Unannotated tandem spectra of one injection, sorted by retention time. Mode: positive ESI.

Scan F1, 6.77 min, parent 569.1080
114.091|233 149.031|213 171.003|161 193.092|152 207.068|654 209.077|126 229.050|999 229.080|131 265.105|396 265.118|124 272.126|120 288.182|204 327.228|184 356.090|111 385.150|129 392.783|120 395.081|531 401.213|108 413.122|733 414.134|242 421.123|108 429.016|137 453.114|324 454.215|164 469.094|196 470.240|129 489.775|111 498.215|172 509.339|140 511.158|973 511.181|270 512.005|108 512.162|219 524.182|330 552.299|126 559.298|275

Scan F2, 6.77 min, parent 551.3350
114.091|105 170.168|126 196.118|89 197.031|110 207.072|83 212.127|83 228.163|113 248.098|83 250.158|89 281.232|239 287.165|280 287.181|999 288.175|150 292.168|97 298.143|266 311.120|118 321.145|78 349.144|195 349.273|126 352.664|121 358.253|91 360.120|277 382.134|132 385.139|105 401.268|99 459.854|118 471.854|78 495.173|81 495.242|105 496.391|132 520.119|118 521.360|116 523.237|228 534.194|81

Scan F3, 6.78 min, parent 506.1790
149.023|503 207.065|510 265.107|999 266.111|104

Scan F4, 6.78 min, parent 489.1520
149.024|999 150.030|59 161.067|43 189.055|67 207.066|772 265.106|629 265.115|185 266.114|57

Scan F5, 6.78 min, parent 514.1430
104.110|60 149.025|999 150.029|557 151.031|144 151.040|67 152.031|64 161.059|113 163.069|55 164.079|150 189.058|168 190.055|75 191.060|67 204.983|74 207.064|361 207.076|180 208.068|231 209.068|98 210.080|94 265.109|558 266.112|816 266.129|116 267.112|755 267.123|779 268.108|229 268.123|559 288.086|69 288.097|74 289.097|221 307.017|56 321.051|56 321.249|59 332.253|73 335.189|59 381.014|64 496.283|82 497.194|64

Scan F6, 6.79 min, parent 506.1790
149.023|526 207.065|493 208.069|53 265.107|999 266.111|130

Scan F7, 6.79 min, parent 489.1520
149.024|999 150.027|45 207.066|574 208.068|60 265.109|668 266.110|54

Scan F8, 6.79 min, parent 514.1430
121.098|66 129.077|64 149.021|170 149.030|256 150.025|227 150.034|83 151.026|204 151.034|159 151.041|62 161.067|64 207.067|482 207.099|66 208.067|216 209.075|227 209.085|60 210.076|143 248.065|112 263.023|57 265.110|999 266.109|706 266.121|332 267.114|879 267.129|211 268.117|648 288.096|143 289.097|118 290.102|94 307.103|66 309.255|56 341.259|72 415.275|72 440.143|63 455.958|67 456.129|77 469.096|56 497.183|55

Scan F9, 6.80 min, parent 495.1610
149.024|202 207.068|222 265.108|999 266.113|115 271.119|60 454.109|48

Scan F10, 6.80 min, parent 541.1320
100.078|289 130.063|256 172.147|308 176.084|289 204.978|276 207.065|531 219.113|262 220.956|295 229.047|267 229.058|859 233.965|748 233.996|367 247.980|610 252.005|466 252.018|428 260.091|269 261.990|999 262.002|680 263.022|520 263.031|300 265.119|420 274.988|289 275.076|531 292.004|597 327.137|728 351.970|682 373.114|354 398.289|321 421.113|256 426.209|341 442.101|321 454.370|282 469.082|273 469.102|407 504.363|348 523.173|505

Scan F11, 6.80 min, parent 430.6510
130.063|67 149.024|999 207.068|479 297.040|140 298.049|50 355.078|54

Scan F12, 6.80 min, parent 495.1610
114.093|44 149.027|187 207.065|216 265.109|999 266.106|49 266.117|43 271.127|65 396.216|41 454.122|82 454.141|59 455.119|42 472.316|52

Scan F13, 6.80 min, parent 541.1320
113.985|184 147.127|158 152.117|87 158.001|87 190.012|87 207.068|205 207.076|91 215.054|112 216.062|82 229.047|282 230.058|133 236.130|154 252.012|194 261.990|313 262.000|492 263.131|85 265.107|78 265.120|96 292.002|129 308.165|156 316.244|91 318.173|93 327.129|999 328.131|99 376.296|89 392.250|85 421.110|110 428.190|82 466.211|143 469.087|125 469.104|108 470.098|101 482.269|95 505.392|114 524.230|89 541.133|323

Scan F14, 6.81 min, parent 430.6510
149.025|999 207.066|223 208.071|49 297.042|102

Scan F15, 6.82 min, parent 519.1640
83.091|48 114.091|48 123.050|61 130.050|69 133.091|61 149.026|899 150.103|50 161.139|48 189.056|92 197.037|67 207.066|999 217.066|55 221.043|48 221.054|151 221.087|58 236.156|112 263.103|100 265.110|534 273.030|63 279.086|892 279.106|157 280.106|88 285.127|53 293.113|96 295.183|83 305.071|51 305.095|318 305.106|191 319.772|96 331.146|58 388.899|56 421.034|56 461.147|56 478.219|63 501.213|106 502.279|58

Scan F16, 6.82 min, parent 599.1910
138.027|185 175.052|223 187.081|172 207.064|999 210.153|446 212.041|165 222.074|299 222.092|172 229.065|178 259.054|216 265.111|719 295.122|261 305.093|267 329.101|172 362.203|178 363.135|261 371.202|325 391.209|248 408.211|229 418.230|280 435.119|178 442.835|274 445.341|306 454.091|165 455.322|229 472.237|210 479.153|873 482.284|191 498.321|172 501.268|191 524.121|191 535.911|299 541.176|210 542.142|229 560.288|344 581.428|204

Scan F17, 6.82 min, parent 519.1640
97.069|90 149.020|707 149.028|456 149.104|144 150.031|215 157.052|87 157.058|83 189.052|81 207.067|743 215.094|61 221.047|125 237.121|92 265.108|369 265.119|442 277.087|71 277.152|83 279.087|999 279.129|58 305.102|765 313.128|180 323.148|98 324.197|65 343.076|67 345.140|90 385.137|96 403.100|168 403.113|60 424.171|58 428.178|61 432.225|58 448.239|67 452.369|94 460.268|67 487.212|77 489.271|88 502.257|77

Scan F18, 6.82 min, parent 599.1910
111.082|208 114.096|297 149.021|256 149.029|280 159.087|172 207.065|666 229.044|505 235.119|309 240.151|178 261.210|202 265.107|999 266.033|190 312.916|196 335.122|232 342.107|291 350.167|232 354.068|167 357.787|315 359.118|184 363.074|184 375.227|178 419.683|375 435.221|232 461.331|167 469.166|214 470.868|398 479.162|476 480.342|184 493.661|214 504.234|184 521.396|238 527.921|297 535.227|262 581.147|184 581.217|196 588.326|392

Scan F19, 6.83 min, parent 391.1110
77.038|85 93.076|58 93.985|84 105.035|410 109.034|89 114.091|137 122.098|64 123.006|75 132.010|163 132.017|110 136.083|85 152.025|73 153.997|87 161.034|288 161.044|72 163.076|999 163.109|106 164.077|133 167.992|75 168.002|91 170.045|99 177.001|64 204.977|88 204.984|228 206.029|83 206.156|62 214.090|72 217.116|66 233.096|170 235.042|87 235.054|97 248.054|72 250.117|66 251.126|60 292.062|199 304.759|93

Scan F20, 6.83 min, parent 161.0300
77.037|530 77.042|187 78.043|112 79.053|56 91.051|59 91.061|225 103.050|83 105.029|142 105.035|277 105.042|290 105.060|89 105.071|283 106.030|80 106.071|86 106.992|89 115.054|999 115.063|322 117.066|71 119.084|71 121.035|115 127.050|53 128.056|53 131.087|248 135.029|189 143.051|154 144.049|86 145.027|56

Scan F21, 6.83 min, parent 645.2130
99.010|100 129.058|87 149.023|460 157.051|540 158.063|147 175.058|83 207.066|999 208.072|96 215.098|187 235.087|94 245.137|64 253.127|77 261.117|70 264.060|85 265.097|174 265.112|333 310.158|70 336.154|72 418.704|66 439.155|158 441.685|132 481.858|70 509.906|87 524.327|70 524.435|87 529.240|72 554.649|87 603.303|164 604.276|115 604.714|77 628.315|94 636.492|211 636.991|245 637.493|96 642.815|121 645.216|158

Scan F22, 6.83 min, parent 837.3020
104.101|13 111.076|13 146.082|14 149.026|22 199.094|11 203.051|26 263.024|45 265.108|83 316.093|12 317.228|11 321.072|26 341.100|12 364.196|15 391.037|26 428.231|12 437.178|33 469.087|64 511.166|12 525.841|19 527.133|47 542.309|11 543.244|16 546.154|12 601.220|21 603.836|17 613.220|29 618.911|12 619.309|23 681.394|12 683.332|12 717.334|24 755.794|13 758.447|12 777.929|14 830.277|24 837.306|999

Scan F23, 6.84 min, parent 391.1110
105.032|325 105.038|88 113.025|48 123.008|73 128.076|69 131.014|50 132.011|110 143.053|62 148.112|59 149.020|147 160.077|82 161.034|177 163.078|999 164.083|75 167.991|58 169.101|50 171.070|50 189.132|59 196.168|48 204.979|150 204.989|122 206.023|114 206.067|50 221.190|48 235.043|112 245.095|80 252.137|59 261.107|51 263.017|73 263.035|53 266.201|48 268.185|67 283.093|55 305.147|108 310.137|76 374.243|57

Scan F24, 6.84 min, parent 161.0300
69.034|58 77.041|609 78.039|72 89.037|48 91.047|45 91.052|104 91.058|147 93.053|48 103.056|159 105.034|616 115.056|999 117.066|60 118.050|51 119.084|43 119.092|46 120.081|46 121.100|43 128.062|234 131.047|48 131.084|46 133.093|43 142.097|77 143.047|79 146.076|55

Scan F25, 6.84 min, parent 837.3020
204.992|19 263.016|34 265.109|66 297.113|30 349.123|51 355.160|22 439.885|20 461.340|65 464.234|27 466.199|27 469.087|33 470.207|30 471.131|22 479.137|15 511.168|27 512.154|31 558.153|17 574.426|15 575.215|19 635.448|15 655.111|25 657.376|15 676.212|25 678.656|25 679.295|21 682.977|34 683.761|20 704.887|15 721.918|23 725.182|24 750.781|15 754.927|24 797.092|23 798.071|47 828.812|42 837.303|999

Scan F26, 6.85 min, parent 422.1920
107.092|446 112.115|500 119.088|750 123.116|589 133.078|624 142.051|571 157.021|464 161.141|500 196.087|500 199.051|517 206.021|446 207.091|642 207.128|482 217.217|714 227.176|517 230.118|732 233.052|642 235.049|464 235.220|464 239.226|838 241.203|464 261.130|999 276.098|589 277.074|838 278.048|535 285.203|517 305.152|517 306.182|892 322.270|838 334.161|750 340.125|571 348.144|928 351.287|464 381.126|785 404.285|464 405.318|589

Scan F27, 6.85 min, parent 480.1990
98.024|281 116.036|134 122.097|44 133.031|42 149.023|546 150.030|41 156.066|148 163.101|45 174.076|89 180.106|178 189.053|49 196.183|51 198.114|44 207.064|999 207.075|280 208.070|95 238.140|46 238.150|65 256.157|519 257.170|50 265.114|90 266.102|78 462.220|91

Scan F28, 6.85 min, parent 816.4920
89.059|70 121.066|164 131.071|120 133.085|141 134.093|118 147.079|63 165.080|79 165.091|181 177.112|397 219.119|101 219.187|66 221.130|105 234.103|75 235.137|106 265.174|71 301.081|65 353.228|76 397.244|63 486.210|83 490.278|70 596.280|95 605.154|66 605.618|71 633.224|66 662.315|81 662.690|81 670.232|71 681.286|71 693.655|116 714.335|68 747.698|73 766.391|71 771.186|76 799.295|85 799.472|377 816.499|999

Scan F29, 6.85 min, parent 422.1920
93.990|304 109.073|286 112.081|304 114.090|476 117.064|400 129.056|419 135.119|495 149.025|999 149.036|695 151.078|276 161.137|343 175.148|428 187.117|286 195.125|304 201.161|352 209.120|295 228.189|476 231.182|485 238.213|352 239.135|381 255.219|390 268.132|324 273.190|266 282.075|352 283.154|343 283.250|438 306.088|343 313.270|466 318.290|561 322.193|266 341.148|362 341.206|286 381.221|571 405.196|485 405.344|428 405.423|286

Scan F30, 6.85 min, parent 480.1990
89.060|48 98.023|156 149.024|653 156.060|100 161.035|124 173.069|88 180.105|70 180.112|262 182.043|51 183.169|55 186.127|46 189.067|70 195.992|46 198.116|110 207.064|999 207.085|83 208.067|82 208.075|60 213.145|59 215.107|48 229.055|118 235.045|56 236.049|63 238.133|46 238.152|55 239.152|52 256.155|631 256.173|81 257.157|146 265.103|152 309.017|69 309.892|68 361.122|68 445.211|63 462.213|106 480.202|126

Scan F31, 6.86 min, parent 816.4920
89.062|168 89.067|172 121.073|419 133.084|367 133.089|129 135.119|168 163.118|154 165.088|214 177.105|165 177.115|126 209.113|498 211.134|135 219.136|205 248.121|186 255.163|130 300.207|196 301.076|261 309.201|135 437.167|168 453.682|200 455.099|140 512.162|126 532.176|172 532.445|321 587.228|163 626.362|149 664.249|130 735.101|140 755.438|293 759.232|186 798.271|130 799.191|144 799.464|757 800.466|247 800.492|168 816.486|999

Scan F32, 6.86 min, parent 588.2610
83.087|98 83.094|154 100.111|999 100.119|420 153.096|85 157.048|90 158.058|78 158.910|90 166.126|148 184.169|115 189.061|130 191.117|83 207.063|287 265.110|148 278.985|95 291.206|128 298.057|93 312.239|135 321.022|113 321.112|138 322.259|90 402.032|93 411.843|110 420.251|80 421.219|90 441.134|95 444.160|113 461.749|110 462.007|85 488.864|118 516.412|93 543.153|115 571.304|210 580.469|183 583.438|80 588.269|173

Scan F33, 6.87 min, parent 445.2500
83.094|243 87.046|286 105.033|243 121.108|295 124.057|217 149.016|407 149.028|749 153.052|251 161.143|641 171.002|286 171.010|316 189.061|390 191.077|364 199.140|572 203.082|260 206.020|286 207.068|999 225.070|217 229.056|425 247.204|217 255.187|520 281.165|269 297.040|459 300.154|338 302.739|225 318.181|243 321.145|251 324.119|234 329.178|260 339.321|399 379.293|277 383.232|381 395.241|295 395.346|254 405.147|286 428.184|338

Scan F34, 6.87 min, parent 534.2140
103.039|161 109.069|110 132.108|113 149.021|385 149.030|558 150.033|90 165.099|97 189.033|100 197.082|126 207.069|652 216.120|103 221.161|100 240.136|151 265.097|250 265.107|999 266.110|200 268.215|93 292.133|90 307.130|132 311.087|139 325.753|135 340.190|93 347.153|110 353.008|119 395.058|93 421.120|97 422.203|122 432.089|103 450.753|100 453.093|157 471.832|100 473.300|158 475.213|168 498.286|93 506.218|93 517.165|106

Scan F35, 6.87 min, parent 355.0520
121.028|42 149.024|498 189.059|44 297.040|999 298.046|138

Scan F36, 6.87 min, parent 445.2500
113.104|380 116.064|554 136.081|261 149.123|326 152.081|380 175.124|999 182.029|315 182.194|847 183.117|315 184.134|261 190.151|337 193.084|326 199.149|271 203.054|293 207.074|391 218.089|510 229.049|793 241.170|445 243.031|467 252.204|391 265.100|527 265.110|468 267.149|358 275.158|347 279.108|315 285.129|478 295.112|304 295.178|315 320.085|282 323.088|282 329.187|633 345.172|282 386.316|282 387.103|304 387.230|521 429.070|749

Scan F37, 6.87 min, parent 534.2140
112.119|245 149.023|529 161.102|200 166.089|155 204.995|245 207.066|999 207.090|170 208.065|190 209.070|155 241.127|160 248.139|180 258.160|200 265.101|388 265.115|461 266.109|220 277.107|195 279.699|195 288.162|210 299.191|305 309.179|220 333.215|465 337.037|235 338.112|185 359.156|260 360.209|245 393.140|250 402.207|190 409.190|205 417.011|165 447.188|205 487.225|275 493.055|170 494.129|195 516.345|315 516.410|265 525.360|175

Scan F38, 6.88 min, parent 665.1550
149.024|155 189.056|41 207.065|454 265.107|323 355.082|116 411.041|78 413.124|212 450.107|87 469.081|999 470.083|179 617.093|44

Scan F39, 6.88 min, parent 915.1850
265.106|43 413.122|184 414.130|56 427.011|178 428.028|49 485.053|999 486.057|165 487.047|53 487.066|43 839.120|260 897.168|601 898.173|229 899.178|41 915.184|357

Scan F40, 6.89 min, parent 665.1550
149.024|187 207.066|535 208.068|51 265.108|287 353.000|50 355.081|142 411.039|69 413.124|278 450.105|91 469.080|999 470.084|186 617.098|65

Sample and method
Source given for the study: cover crops
Preparation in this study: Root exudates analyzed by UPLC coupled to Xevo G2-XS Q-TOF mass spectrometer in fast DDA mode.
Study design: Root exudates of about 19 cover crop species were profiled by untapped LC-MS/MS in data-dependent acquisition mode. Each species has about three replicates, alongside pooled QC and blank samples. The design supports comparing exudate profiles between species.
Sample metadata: material: root exudate
Title: CoverCrop RootExudates LCMS/MS DDA
Repository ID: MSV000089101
